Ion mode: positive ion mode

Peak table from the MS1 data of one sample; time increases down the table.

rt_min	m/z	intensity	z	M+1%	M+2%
16.07	618.604	5.3e1	-	-	-
16.07	243.893	3.2e1	-	-	-
16.07	623.633	3.0e1	-	-	-
16.07	223.991	2.0e1	-	-	-
16.07	171.154	1.1e1	-	-	-
16.07	114.021	8.7e0	-	-	-
16.07	632.631	4.1e1	-	-	-
16.07	560.529	3.2e1	-	-	-
16.07	500.525	1.5e1	-	-	-
16.07	422.380	1.2e1	-	-	-
16.07	542.455	1.1e1	-	-	-
16.08	540.554	4.2e1	-	-	-
16.08	630.601	3.6e1	-	-	-
16.08	603.569	3.0e1	-	-	-
16.08	637.650	2.5e1	-	-	-
16.08	145.961	2.2e1	-	-	-
16.08	547.513	2.1e1	-	-	-
16.08	699.636	1.9e1	-	-	-
16.08	450.431	1.0e1	-	-	-
16.09	593.592	4.1e1	-	-	-
16.09	595.603	3.3e1	-	-	-
16.09	674.662	3.2e1	-	-	-
16.09	565.550	2.9e1	-	-	-
16.09	569.593	2.6e1	-	-	-
16.09	518.485	1.8e1	-	-	-
16.09	506.491	1.6e1	-	-	-
16.10	608.619	5.7e1	-	-	-
16.10	578.584	5.6e1	-	-	-
16.10	646.646	3.9e1	-	-	-
16.10	656.618	2.7e1	-	-	-
16.10	542.587	1.9e1	-	-	-
16.10	659.622	1.7e1	-	-	-
16.10	215.133	1.3e1	-	-	-
16.10	101.012	9.1e0	-	-	-
16.10	772.747	9.1e0	-	-	-
16.10	583.482	8.8e0	-	-	-
16.11	184.994	4.5e1	-	-	-
16.11	574.543	3.5e1	-	-	-
16.11	572.532	2.4e1	-	-	-
16.11	642.594	2.4e1	-	-	-
16.11	549.526	2.2e1	-	-	-
16.11	470.488	1.4e1	-	-	-
16.11	740.737	1.1e1	-	-	-
16.11	486.515	1.0e1	-	-	-
16.12	514.526	1.6e1	-	-	-
16.12	102.084	1.6e1	-	-	-
16.12	471.258	9.1e0	-	-	-
16.13	605.592	3.7e1	-	-	-
16.13	588.555	3.7e1	-	-	-
16.13	553.559	3.5e1	-	-	-
16.13	591.580	3.3e1	-	-	-
16.13	617.583	3.0e1	-	-	-
16.13	645.621	2.8e1	-	-	-
16.13	556.579	2.2e1	-	-	-
16.13	625.660	2.2e1	-	-	-
16.13	698.696	1.7e1	-	-	-
16.13	590.575	5.1e1	-	-	-
16.13	644.629	3.2e1	-	-	-
16.13	603.579	2.8e1	-	-	-
16.13	560.537	2.7e1	-	-	-
16.13	589.553	2.5e1	-	-	-
16.13	628.576	2.3e1	-	-	-
16.13	679.678	1.9e1	-	-	-
16.14	568.589	4.9e1	-	-	-
16.14	524.532	3.8e1	-	-	-
16.14	637.640	2.4e1	-	-	-
16.14	523.513	2.4e1	-	-	-
16.14	601.562	2.1e1	-	-	-
16.14	575.533	2.0e1	-	-	-
16.14	105.958	1.4e1	-	-	-
16.15	622.635	5.3e1	-	-	-
16.15	243.889	3.2e1	-	-	-
16.15	672.647	3.1e1	1	69	-
16.15	496.491	2.4e1	-	-	-
16.15	715.666	1.6e1	-	-	-
16.15	198.190	1.4e1	-	-	-
16.16	566.579	5.8e1	-	-	-
16.16	301.298	5.0e1	-	-	-
16.16	582.602	4.9e1	-	-	-
16.16	647.646	2.8e1	-	-	-
16.16	600.569	2.5e1	-	-	-
16.16	240.240	2.4e1	-	-	-
16.16	527.448	1.3e1	-	-	-
16.16	443.359	9.1e0	-	-	-
16.17	674.669	3.2e1	-	-	-
16.17	526.533	3.1e1	-	-	-
16.17	406.336	2.8e1	-	-	-
16.17	539.544	2.2e1	-	-	-
16.17	680.724	2.1e1	-	-	-
16.17	324.226	1.4e1	-	-	-
16.18	562.545	4.5e1	-	-	-
16.18	143.968	4.2e1	-	-	-
16.18	358.319	3.2e1	-	-	-
16.18	692.720	3.2e1	-	-	-
16.18	628.599	2.8e1	-	-	-
16.18	927.252	1.4e1	-	-	-
16.18	105.963	1.3e1	-	-	-
16.18	596.620	4.6e1	-	-	-
16.18	565.567	3.5e1	-	-	-
16.18	520.501	2.9e1	-	-	-
